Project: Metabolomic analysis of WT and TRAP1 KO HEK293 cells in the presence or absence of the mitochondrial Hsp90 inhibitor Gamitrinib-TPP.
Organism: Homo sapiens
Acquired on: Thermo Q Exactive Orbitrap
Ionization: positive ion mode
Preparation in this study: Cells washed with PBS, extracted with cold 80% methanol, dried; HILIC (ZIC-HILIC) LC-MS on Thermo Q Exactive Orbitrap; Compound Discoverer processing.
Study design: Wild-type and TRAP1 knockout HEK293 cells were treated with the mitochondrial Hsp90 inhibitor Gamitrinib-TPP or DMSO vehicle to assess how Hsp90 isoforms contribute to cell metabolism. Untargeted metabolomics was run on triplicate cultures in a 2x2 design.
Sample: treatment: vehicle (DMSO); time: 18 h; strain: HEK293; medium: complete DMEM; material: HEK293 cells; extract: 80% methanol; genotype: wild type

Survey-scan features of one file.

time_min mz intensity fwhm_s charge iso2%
13.19 308.074 2.6e4 15 - -
13.19 85.028 2.4e4 6 - -
13.24 310.098 1.0e5 17 - -
13.24 551.994 3.5e4 11 - -
13.24 520.834 1.8e4 31 - -
13.26 274.092 1.5e5 14 1 -
13.26 226.071 2.5e4 11 - -
13.26 336.110 2.3e4 13 - -
13.26 432.036 2.2e4 11 - -
13.26 482.996 2.0e4 15 - -
13.26 530.012 2.0e4 9 - -
13.28 452.054 1.2e5 13 1 -
13.28 348.069 7.8e4 13 - -
13.28 500.023 5.8e4 15 - -
13.28 77.527 3.8e4 17 - -
13.28 354.076 3.5e4 13 - -
13.28 689.964 2.3e4 11 - -
13.28 520.791 2.0e4 33 - -
13.30 172.060 4.0e4 15 - -
13.30 85.028 3.8e4 6 - -
13.30 396.832 2.6e4 32 - -
13.30 88.039 2.2e4 18 - -
13.30 402.840 2.0e4 27 - -
13.30 214.071 1.8e4 14 - -
13.32 190.071 2.0e5 15 - -
13.32 207.998 8.7e4 14 - -
13.32 303.048 6.6e4 25 - -
13.32 418.843 4.6e4 37 - -
13.32 304.906 3.5e4 36 - -
13.32 318.079 3.3e4 11 - -
13.32 383.130 2.4e4 17 - -
13.32 572.013 2.4e4 11 - -
13.32 171.138 2.1e4 394 - -
13.32 410.140 2.1e4 18 - -
13.32 338.876 1.9e4 23 - -
13.34 202.180 1.7e5 441 - -
13.34 159.076 1.5e5 14 - -
13.34 380.858 1.5e5 32 - -
13.34 478.835 6.5e4 33 - -
13.34 278.910 3.8e4 33 - -
